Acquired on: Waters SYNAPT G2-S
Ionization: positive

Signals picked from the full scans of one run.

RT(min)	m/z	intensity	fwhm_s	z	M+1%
3.51	182.129	5.3e4	4	-	-
3.51	329.156	2.8e4	4	-	-
3.51	180.102	2.7e4	4	-	-
3.51	236.059	2.5e4	3	-	-
3.51	282.064	2.0e4	4	-	-
3.51	268.075	1.3e4	4	-	-
3.51	270.071	9.4e3	4	-	-
3.51	265.074	9.2e3	5	-	-
3.51	150.091	8.2e3	4	-	-
3.51	467.245	7.8e3	5	-	-
3.51	297.144	5.1e3	5	-	-
3.51	205.054	4.4e3	12	-	-
3.51	249.110	3.8e3	5	-	-
3.53	367.152	1.6e4	4	-	-
3.53	481.312	1.2e4	5	-	-
3.53	415.132	1.0e4	3	-	-
3.55	148.039	3.2e4	4	-	-
3.55	535.080	3.2e4	4	-	-
3.55	491.090	2.7e4	3	-	-
3.55	251.151	1.8e4	4	-	-
3.55	519.113	1.8e4	3	-	-
3.55	521.091	1.4e4	3	-	-
3.55	475.124	1.4e4	3	-	-
3.55	195.069	5.4e3	10	-	-
3.55	388.048	5.2e3	6	-	-
3.55	183.044	4.6e3	8	-	-
3.55	354.060	3.7e3	4	-	-
3.56	285.130	3.5e4	5	-	-
3.56	301.095	2.9e4	4	-	-
3.56	186.080	1.6e4	4	-	-
3.56	250.143	1.2e4	5	-	-
3.56	377.152	1.0e4	4	-	-
3.56	325.116	5.7e3	7	-	-
3.56	342.017	3.7e3	4	-	-
3.56	267.121	3.5e3	6	-	-
3.58	226.143	7.6e4	3	-	-
3.58	259.085	3.7e4	3	-	-
3.58	412.154	3.4e4	4	-	-
3.58	109.101	2.6e4	7	-	-
3.58	280.062	2.4e4	4	-	-
3.58	357.152	2.2e4	5	1	20
3.58	153.022	1.9e4	4	-	-
3.58	174.007	1.7e4	3	-	-
3.58	212.059	1.6e4	6	-	-
3.58	171.032	1.4e4	4	-	-
3.58	223.064	1.4e4	4	-	-
3.58	123.117	1.1e4	3	-	-
3.58	230.069	1.1e4	4	-	-
3.58	239.059	1.1e4	8	-	-
3.58	281.068	9.9e3	6	-	-
3.58	252.061	8.2e3	5	-	-
3.58	227.086	8.2e3	5	-	-
3.58	255.080	7.1e3	6	-	-
3.58	127.007	6.9e3	3	-	-
3.58	250.065	6.6e3	5	-	-
3.58	121.065	6.5e3	5	-	-
3.58	355.136	6.2e3	7	-	-
3.58	429.144	4.9e3	8	-	-
3.58	145.017	4.8e3	7	-	-
3.60	209.039	6.3e4	4	1	11
3.60	191.028	4.6e4	4	-	-
3.60	339.079	3.9e4	4	-	-
3.60	651.818	3.2e4	3	2	66
3.60	219.023	3.0e4	4	-	-
3.60	385.188	2.8e4	3	-	-
3.60	232.054	2.3e4	4	-	-
3.60	371.079	2.1e4	4	1	28
3.60	269.006	1.9e4	3	-	-
3.60	186.149	1.9e4	3	-	-
3.60	241.038	1.9e4	4	-	-
3.60	334.975	1.7e4	5	-	-
3.60	149.060	1.5e4	3	-	-
3.60	246.043	1.2e4	5	-	-
3.60	237.033	1.1e4	4	-	-
3.60	189.042	1.1e4	5	-	-
3.60	311.001	1.0e4	4	-	-
3.60	312.997	1.0e4	5	-	-
3.60	310.032	9.2e3	4	-	-
3.60	287.016	9.2e3	4	-	-
3.60	495.295	7.1e3	7	1	41
3.60	365.104	5.4e3	8	-	-
3.60	179.038	4.3e3	7	-	-
3.60	251.060	4.3e3	7	-	-
3.60	367.138	3.9e3	12	-	-
3.60	328.042	3.8e3	4	-	-
3.60	169.017	3.6e3	17	-	-
3.61	127.112	5.5e4	5	-	-
3.61	183.069	3.5e4	5	-	-
3.61	201.080	1.9e4	4	-	-
3.61	333.154	1.5e4	4	-	-
3.61	173.129	1.4e4	6	-	-
3.61	165.058	1.1e4	3	-	-
3.61	358.061	8.6e3	4	-	-
3.61	56.965	8.1e3	7	-	-
3.61	249.044	6.6e3	6	-	-
3.61	72.937	6.4e3	231	-	-
3.61	267.054	5.3e3	9	-	-
3.61	231.090	4.5e3	6	-	-
3.61	473.995	4.2e3	6	-	-
3.61	219.090	4.2e3	4	-	-
